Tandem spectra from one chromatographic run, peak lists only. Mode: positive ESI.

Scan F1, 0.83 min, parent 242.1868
84.0800:17.4 85.0386:5.8 86.0957:11.0 112.0755:8.5 113.1068:11.5 129.1026:6.1 141.1015:29.2 152.1432:6.8 193.1310:4.8 197.1261:3.9 197.1655:16.8 225.1597:64.5 226.1629:10.1 242.1884:100.0

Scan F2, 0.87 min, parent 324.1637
112.0869:16.8 164.0922:30.8 178.0916:13.8 183.1239:12.4 183.1511:23.4 200.1507:35.4 201.0835:11.7 210.0905:100.0 213.0886:17.6 229.1550:35.5 269.1618:30.1 272.1354:91.0 292.1642:54.9 301.1608:25.9

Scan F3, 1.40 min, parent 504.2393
84.0433:7.0 86.0971:7.9 133.0614:12.4 147.0769:16.4 227.1079:7.3 243.1303:9.7 244.0927:17.6 244.1297:100.0 261.1366:11.6 274.1414:10.3 344.1794:28.8 373.1414:7.1 501.2632:7.0 504.2410:16.1

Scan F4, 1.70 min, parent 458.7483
110.0714:6.3 116.0713:10.2 129.1016:5.7 217.1187:5.9 261.1239:4.3 360.6884:100.0 361.1895:43.2 361.6921:10.0

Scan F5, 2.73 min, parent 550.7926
127.0864:5.2 136.0756:28.3 155.0816:20.0 183.1497:9.2 213.0877:8.6 217.1341:14.5 230.1138:100.0 231.1168:11.6 235.1444:15.5 245.1291:9.5 252.1343:5.4 263.1387:8.0 337.2239:12.8 365.2188:17.9

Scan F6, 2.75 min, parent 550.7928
120.0808:5.1 133.0610:4.6 136.0756:23.2 155.0815:18.5 183.1487:7.3 213.0869:9.8 217.1337:12.5 230.1144:100.0 231.1165:11.4 235.1446:15.7 245.1282:9.3 263.1399:6.9 337.2247:9.4 365.2185:17.3

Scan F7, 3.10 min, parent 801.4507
169.1310:7.3 193.1331:7.5 229.1544:8.1 230.1131:12.2 245.1192:15.1 263.1385:39.8 264.1452:9.6 344.1764:16.7 360.1944:100.0 361.1962:18.3 391.2436:10.3 410.2431:8.1 538.2889:8.5 638.3431:12.2

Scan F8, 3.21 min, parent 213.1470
97.1067:6.1 114.0891:6.1 125.9847:5.5 135.0930:6.1 143.9991:6.8 153.9546:5.7 156.0809:5.9 164.1067:7.2 166.9771:5.5 166.9948:7.0 167.0190:6.8 195.1450:7.4 197.1287:7.2 213.1468:100.0

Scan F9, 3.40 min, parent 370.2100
86.0941:13.6 160.0518:8.6 178.0611:70.0 183.1480:14.4 184.1574:8.8 188.0428:11.6 206.0587:29.7 207.0509:9.1 229.1561:37.3 273.1330:100.0 301.1242:41.3 302.1342:11.8 328.9818:9.1 349.2003:9.8

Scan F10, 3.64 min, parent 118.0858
116.0002:3.3 118.0850:100.0

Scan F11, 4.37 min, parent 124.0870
82.9485:5.0 106.0733:9.9 107.0568:5.0 107.0844:3.9 113.9639:6.5 119.0186:6.5 122.0746:5.0 124.0851:100.0

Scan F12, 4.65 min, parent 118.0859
75.0554:13.5 118.0855:100.0

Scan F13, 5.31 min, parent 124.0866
83.0605:5.8 124.0871:100.0

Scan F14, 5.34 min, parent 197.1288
92.0626:8.1 98.0599:12.0 99.0242:9.4 124.1118:11.7 148.0856:7.5 153.0662:8.1 154.0659:6.2 169.1230:5.2 172.9738:5.8 190.9640:5.8 197.1318:100.0

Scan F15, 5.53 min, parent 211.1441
79.0565:7.9 86.0972:21.0 98.0588:16.4 114.0902:7.2 125.9841:7.5 132.9843:4.9 138.1362:5.9 141.0666:6.6 150.0652:7.9 150.9893:10.5 168.0811:8.2 169.0812:9.8 200.9982:6.6 211.1458:100.0

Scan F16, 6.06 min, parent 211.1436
80.9486:3.4 82.9448:4.6 85.0910:6.5 86.0949:19.8 114.0909:6.9 140.0598:2.5 142.0964:5.1 153.0627:3.8 168.0777:9.5 177.1453:5.5 183.1586:10.3 211.1461:100.0

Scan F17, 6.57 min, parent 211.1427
86.0614:8.5 86.0942:35.8 105.0308:8.1 113.0656:6.9 138.1290:23.5 139.1297:7.7 140.1420:4.2 183.1454:6.2 185.0760:9.2 211.1428:100.0

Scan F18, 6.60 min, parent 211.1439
86.0981:12.8 105.8736:3.3 125.0856:5.0 140.0982:8.0 154.0712:13.5 168.0764:13.0 169.0760:11.3 171.9501:5.0 194.0884:6.3 194.1239:4.5 211.1477:100.0

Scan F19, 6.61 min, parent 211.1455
86.0975:13.9 130.9260:4.1 135.0918:8.0 138.1246:4.1 150.0724:7.1 154.0704:7.1 167.0598:3.9 167.1408:4.9 168.0757:16.3 174.0773:5.8 183.1482:8.5 198.0926:6.6 211.1460:100.0

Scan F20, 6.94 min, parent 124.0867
83.0613:7.8 124.0867:100.0

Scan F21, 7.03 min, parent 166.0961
84.0471:3.8 84.9599:4.3 110.0889:7.7 120.0795:27.7 121.0777:15.1 121.1540:2.6 123.0960:5.1 124.0859:47.0 125.0649:3.8 149.0673:9.4 150.0556:4.3 151.0714:6.6 166.0973:100.0

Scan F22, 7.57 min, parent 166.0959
107.0618:5.8 120.0796:37.4 124.0865:100.0 125.0898:7.5 166.0976:85.5

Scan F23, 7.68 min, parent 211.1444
114.0930:10.7 119.0575:8.9 129.0387:8.9 145.0699:8.4 150.0658:7.1 166.0997:10.7 168.0847:20.9 170.0290:12.4 182.2362:8.4 183.0992:11.6 183.1481:7.1 183.7844:7.1 183.9392:10.7 211.1417:100.0

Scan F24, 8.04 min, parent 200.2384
82.9436:5.8 96.9357:8.1 118.0626:6.9 121.0804:7.5 149.0962:3.9 153.9348:2.3 155.9758:10.2 157.0829:5.0 172.9700:3.9 177.9627:3.5 187.9630:5.2 200.2392:100.0

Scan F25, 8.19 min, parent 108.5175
89.0155:100.0

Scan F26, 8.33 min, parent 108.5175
88.0042:100.0 96.0034:100.0 96.9967:75.0

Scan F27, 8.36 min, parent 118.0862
117.0673:8.0 117.0960:5.6 117.8917:5.8 118.0860:100.0 118.1601:3.9

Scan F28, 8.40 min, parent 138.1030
83.0512:5.8 96.0636:4.4 97.0401:5.1 98.0586:6.3 121.0718:4.6 123.0556:3.9 138.1004:100.0

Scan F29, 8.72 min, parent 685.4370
82.9453:7.3 117.9865:5.1 144.1645:5.4 210.0603:6.9 281.1316:4.9 326.7802:4.5 384.1569:3.7 389.2510:4.8 442.2682:3.9 601.2249:4.9 625.2884:3.9 682.2203:4.3 682.2599:3.9 685.4354:100.0

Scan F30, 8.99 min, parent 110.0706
79.0069:7.2 83.0603:3.3 88.0105:7.6 106.0139:6.8 110.0719:100.0

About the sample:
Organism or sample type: Escherichia coli
Acquired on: maXis 4G
Study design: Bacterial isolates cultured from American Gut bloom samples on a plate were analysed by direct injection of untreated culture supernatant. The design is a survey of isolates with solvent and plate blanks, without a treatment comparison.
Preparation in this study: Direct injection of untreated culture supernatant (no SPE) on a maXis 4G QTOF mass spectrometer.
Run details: method: direct injection, maXis 4G; extract: untreated, no SPE; material: culture supernatant; setting: American Gut bloom isolates
Data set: AMG Bloom Attack untreated supernatant
Tags: bloom, bacteria, cultures
Accession: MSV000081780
